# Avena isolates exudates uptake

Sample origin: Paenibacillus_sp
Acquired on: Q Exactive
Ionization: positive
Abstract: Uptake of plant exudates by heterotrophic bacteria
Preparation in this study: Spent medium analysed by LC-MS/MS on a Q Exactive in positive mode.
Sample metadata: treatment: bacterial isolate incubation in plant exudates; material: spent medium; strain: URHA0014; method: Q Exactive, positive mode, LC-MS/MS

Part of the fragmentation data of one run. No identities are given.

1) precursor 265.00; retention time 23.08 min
m/z (Th): 223.9775,241.9879,256.0038
INTENSITY: 34,100,27

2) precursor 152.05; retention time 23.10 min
m/z (Th): 58.0662,59.0740,88.1068,89.1100,128.8455,134.1118,152.0477
INTENSITY: 24,28,26,2,2,16,100

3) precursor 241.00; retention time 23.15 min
m/z (Th): 149.1093,196.9676,212.8255,213.9921,223.9774,232.0035,241.0037
INTENSITY: 3,3,4,21,14,15,100

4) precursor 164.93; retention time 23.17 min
m/z (Th): 53.9702,62.9827,102.0552,119.0196,142.0353,164.9304
INTENSITY: 6,12,9,39,100,98

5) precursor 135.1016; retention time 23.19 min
m/z (Th): 69.9561,88.1067,114.8966
INTENSITY: 15,100,13

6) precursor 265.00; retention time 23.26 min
m/z (Th): 223.9771,241.9877,256.0041,265.0038
INTENSITY: 32,100,21,76

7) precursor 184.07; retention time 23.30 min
m/z (Th): 53.9078,60.0819,86.0972,125.0002,184.0739
INTENSITY: 3,5,46,20,100

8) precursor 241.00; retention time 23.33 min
m/z (Th): 67.9906,148.8551,212.8244,213.9922,223.9771,232.0035,241.0039
INTENSITY: 2,2,3,27,14,14,100

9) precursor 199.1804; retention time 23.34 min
m/z (Th): 69.0708,74.0973,100.0765,111.1172,175.9854,199.1808
INTENSITY: 17,100,35,18,4,26

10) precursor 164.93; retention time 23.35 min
m/z (Th): 62.9826,86.0551,101.9909,102.0556,119.0194,122.9478,136.9407,142.0350,156.1892,160.0460,164.9307
INTENSITY: 11,6,8,9,45,7,10,91,7,13,100

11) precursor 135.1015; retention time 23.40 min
m/z (Th): 57.9078,73.0655,88.1067,114.0147
INTENSITY: 10,25,100,15

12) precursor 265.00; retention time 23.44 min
m/z (Th): 223.9771,241.9879,256.0033
INTENSITY: 44,100,41

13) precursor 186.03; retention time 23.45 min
m/z (Th): 60.9073,83.0862,88.0223,100.9088,128.9540,130.9391,137.9750,163.0184,181.0296
INTENSITY: 5,9,100,6,8,11,6,64,55

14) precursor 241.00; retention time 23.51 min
m/z (Th): 94.0820,213.9929,223.9778,229.8324,232.0038,241.0037
INTENSITY: 3,20,14,3,18,100

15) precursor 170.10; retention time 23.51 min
m/z (Th): 72.0453,83.0864,89.0717,114.9620,170.0968
INTENSITY: 49,6,100,4,84

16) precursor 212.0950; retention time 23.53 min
m/z (Th): 58.5552,63.3944,66.3981,86.5685,88.0767,191.8405,212.0953
INTENSITY: 3,3,4,3,12,3,100

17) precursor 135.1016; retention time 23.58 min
m/z (Th): 51.9388,55.9826,73.0662,88.1068
INTENSITY: 12,13,15,100

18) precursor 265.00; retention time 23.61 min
m/z (Th): 223.9774,241.9881,256.0036
INTENSITY: 36,100,29

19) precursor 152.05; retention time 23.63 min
m/z (Th): 58.0662,59.0741,70.9621,73.9601,88.1069,108.9662,134.1118,152.0477
INTENSITY: 16,27,1,1,13,1,7,100

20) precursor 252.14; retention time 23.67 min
m/z (Th): 61.9357,69.0042,96.0843,97.9817,98.9849,104.1079,119.0221,161.0626,223.9780,241.9878
INTENSITY: 6,7,7,7,100,45,7,7,13,45

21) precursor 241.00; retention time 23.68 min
m/z (Th): 102.0198,108.9984,186.9544,202.1641,213.9933,223.9777,232.0038
INTENSITY: 15,14,13,13,100,68,85

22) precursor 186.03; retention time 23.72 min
m/z (Th): 88.0224,105.0486,128.9536,163.0184,181.0297
INTENSITY: 100,7,10,67,48

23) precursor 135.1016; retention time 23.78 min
m/z (Th): 50.6577,60.7370,66.7785,68.8706,81.6774,88.1067,106.6189,113.8976
INTENSITY: 19,22,22,20,20,100,24,24

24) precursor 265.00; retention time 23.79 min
m/z (Th): 223.9775,241.9880,256.0038
INTENSITY: 34,100,28

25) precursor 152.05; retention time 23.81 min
m/z (Th): 58.0662,59.0740,69.9542,88.1068,134.1115,152.0477
INTENSITY: 21,27,1,13,8,100

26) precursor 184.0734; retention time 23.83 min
m/z (Th): 60.0818,86.0973,125.0005,152.9886,184.0738
INTENSITY: 7,34,22,4,100

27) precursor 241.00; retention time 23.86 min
m/z (Th): 61.9846,213.9934,223.9768,232.0031,241.0038
INTENSITY: 2,29,11,20,100

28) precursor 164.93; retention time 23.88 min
m/z (Th): 62.9828,119.0195,124.0249,142.0353,157.0068,160.0452,164.9307
INTENSITY: 12,39,9,95,7,8,100

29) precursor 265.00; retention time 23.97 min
m/z (Th): 223.9773,241.9879,256.0036
INTENSITY: 37,100,28

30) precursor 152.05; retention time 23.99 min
m/z (Th): 55.9908,58.0662,59.0740,70.9400,88.1068,120.1208,134.1117,152.0477
INTENSITY: 1,29,33,1,13,2,7,100

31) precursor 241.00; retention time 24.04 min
m/z (Th): 201.9846,213.9926,223.9770,232.0040
INTENSITY: 13,100,29,87

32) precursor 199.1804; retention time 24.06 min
m/z (Th): 69.0708,74.0973,100.0764,111.1173,175.9858,199.1810
INTENSITY: 18,100,23,19,5,33

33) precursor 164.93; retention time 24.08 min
m/z (Th): 62.9827,97.0782,119.0195,142.0355,160.0459,164.9304
INTENSITY: 29,6,39,80,11,100

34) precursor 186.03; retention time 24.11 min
m/z (Th): 83.0864,88.0224,156.9005,163.0183,165.2081,181.0294
INTENSITY: 7,100,5,54,5,43

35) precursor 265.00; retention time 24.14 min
m/z (Th): 223.9774,241.9878,256.0034
INTENSITY: 35,100,20

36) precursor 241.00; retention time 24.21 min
m/z (Th): 213.9933,223.9774,232.0042,241.0039
INTENSITY: 22,7,23,100

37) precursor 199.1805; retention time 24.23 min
m/z (Th): 69.0709,74.0974,100.0763,111.1175,199.1813
INTENSITY: 21,100,32,21,40

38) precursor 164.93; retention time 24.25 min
m/z (Th): 50.0733,62.9827,68.9581,69.9624,119.0196,124.0243,142.0354,143.0364,164.9308
INTENSITY: 6,12,5,9,34,7,94,7,100

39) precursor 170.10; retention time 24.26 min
m/z (Th): 72.0454,89.0717,92.0507,170.0970
INTENSITY: 49,100,4,75

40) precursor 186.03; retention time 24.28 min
m/z (Th): 88.0224,111.9676,128.9535,163.0188,181.0291
INTENSITY: 100,6,7,80,49

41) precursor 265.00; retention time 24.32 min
m/z (Th): 223.9775,241.9881,256.0040
INTENSITY: 33,100,27

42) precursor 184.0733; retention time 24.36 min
m/z (Th): 60.0818,86.0972,125.0003,174.0490,184.0737
INTENSITY: 8,41,27,4,100

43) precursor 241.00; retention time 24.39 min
m/z (Th): 117.0093,213.9928,223.9773,232.0027,241.0039
INTENSITY: 3,25,15,20,100

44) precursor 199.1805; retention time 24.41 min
m/z (Th): 69.0708,74.0973,100.0763,111.1177,175.9863,199.1812
INTENSITY: 25,100,31,23,4,36

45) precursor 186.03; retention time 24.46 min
m/z (Th): 71.0631,83.0860,88.0223,95.0231,104.9924,128.9536,163.0184,181.0292
INTENSITY: 6,9,100,7,6,8,75,66

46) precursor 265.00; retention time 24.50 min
m/z (Th): 223.9775,241.9879,256.0038,265.0038
INTENSITY: 35,100,30,79

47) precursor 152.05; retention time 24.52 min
m/z (Th): 58.0662,59.0740,88.1069,121.0968,152.0476
INTENSITY: 20,30,3,1,100

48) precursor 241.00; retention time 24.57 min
m/z (Th): 60.0455,76.0534,213.9931,223.9772,232.0038,241.0037
INTENSITY: 2,2,25,15,23,100

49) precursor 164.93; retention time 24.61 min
m/z (Th): 62.9827,69.9937,119.0195,137.0297,142.0354,151.0856,160.0456,164.9304
INTENSITY: 27,5,39,9,100,7,10,87

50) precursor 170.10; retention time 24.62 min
m/z (Th): 72.0453,83.0864,89.0717,124.9351,170.0968
INTENSITY: 46,8,100,5,90

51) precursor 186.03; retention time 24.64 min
m/z (Th): 83.0385,83.0863,88.0223,91.9877,128.9536,163.0185,181.0291
INTENSITY: 6,12,100,5,8,87,51

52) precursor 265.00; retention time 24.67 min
m/z (Th): 223.9772,241.9877,256.0040
INTENSITY: 32,100,24

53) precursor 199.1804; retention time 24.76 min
m/z (Th): 69.0708,74.0973,100.0763,111.1174,175.9854,199.1812
INTENSITY: 22,100,34,21,9,43

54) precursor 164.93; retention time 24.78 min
m/z (Th): 62.9826,79.0317,119.0195,142.0352,160.0457,164.9304
INTENSITY: 24,6,28,87,7,100

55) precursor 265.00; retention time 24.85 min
m/z (Th): 223.9776,241.9880,256.0035,265.0040
INTENSITY: 33,100,27,78

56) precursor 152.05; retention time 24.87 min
m/z (Th): 56.9254,58.0662,59.0740,76.0899,88.1067,99.0891,104.9557,134.0605,134.1118,152.0477
INTENSITY: 1,25,28,2,4,1,1,2,2,100

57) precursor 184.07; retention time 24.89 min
m/z (Th): 85.1100,86.0972,113.0586,125.0002,144.0405,180.1522,184.0738
INTENSITY: 4,38,3,14,3,4,100

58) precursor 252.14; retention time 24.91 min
m/z (Th): 57.9220,64.0455,98.9849,104.1076,161.0691,223.9772,241.2014,241.9874
INTENSITY: 5,5,100,54,6,8,6,50

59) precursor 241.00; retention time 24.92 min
m/z (Th): 77.9533,89.9270,213.9933,223.9773,232.0036
INTENSITY: 8,9,100,24,51

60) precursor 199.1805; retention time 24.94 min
m/z (Th): 69.0709,74.0974,100.0763,111.1176,175.9862,199.1816
INTENSITY: 26,100,20,25,6,32

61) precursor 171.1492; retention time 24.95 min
m/z (Th): 72.0453,83.0864,89.0717,171.1497
INTENSITY: 59,10,99,100

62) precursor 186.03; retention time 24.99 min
m/z (Th): 88.0224,128.9542,130.9384,133.1690,142.0700,163.0185,181.0292
INTENSITY: 100,11,8,6,6,78,53

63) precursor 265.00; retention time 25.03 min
m/z (Th): 223.9772,241.9880,256.0036
INTENSITY: 31,100,28

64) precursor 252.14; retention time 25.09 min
m/z (Th): 98.9849,104.1077,132.1025,147.1697,241.9885
INTENSITY: 100,61,8,6,36

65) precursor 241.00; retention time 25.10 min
m/z (Th): 73.0774,80.8846,97.1100,213.9932,223.9780,232.0032,241.0040
INTENSITY: 2,2,2,17,10,18,100

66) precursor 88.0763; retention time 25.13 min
m/z (Th): 70.0661,72.0454,72.0818,88.0765
INTENSITY: 28,5,10,100

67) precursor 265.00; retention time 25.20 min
m/z (Th): 223.9774,241.9880,256.0034
INTENSITY: 32,100,26

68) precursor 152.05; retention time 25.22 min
m/z (Th): 58.0662,59.0740,88.1067,134.1117,152.0477
INTENSITY: 19,29,4,2,100

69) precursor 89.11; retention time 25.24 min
m/z (Th): 70.0661,71.0695,72.0453,72.0817
INTENSITY: 55,8,60,100

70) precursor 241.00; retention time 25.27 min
m/z (Th): 63.0198,69.0956,138.0889,165.1395,213.9937,223.9783,232.0040,241.0039
INTENSITY: 2,2,2,3,27,6,22,100

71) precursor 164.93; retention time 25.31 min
m/z (Th): 62.9828,119.0195,142.0352,164.9306
INTENSITY: 33,31,100,84

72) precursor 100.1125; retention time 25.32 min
m/z (Th): 55.0554,56.9658,59.0614,83.0863,100.1124
INTENSITY: 50,6,87,100,33

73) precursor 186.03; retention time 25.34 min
m/z (Th): 53.0591,88.0223,163.0185,181.0290
INTENSITY: 5,100,99,77

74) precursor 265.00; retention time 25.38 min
m/z (Th): 223.9776,241.9877,256.0034,265.0039
INTENSITY: 34,100,26,72
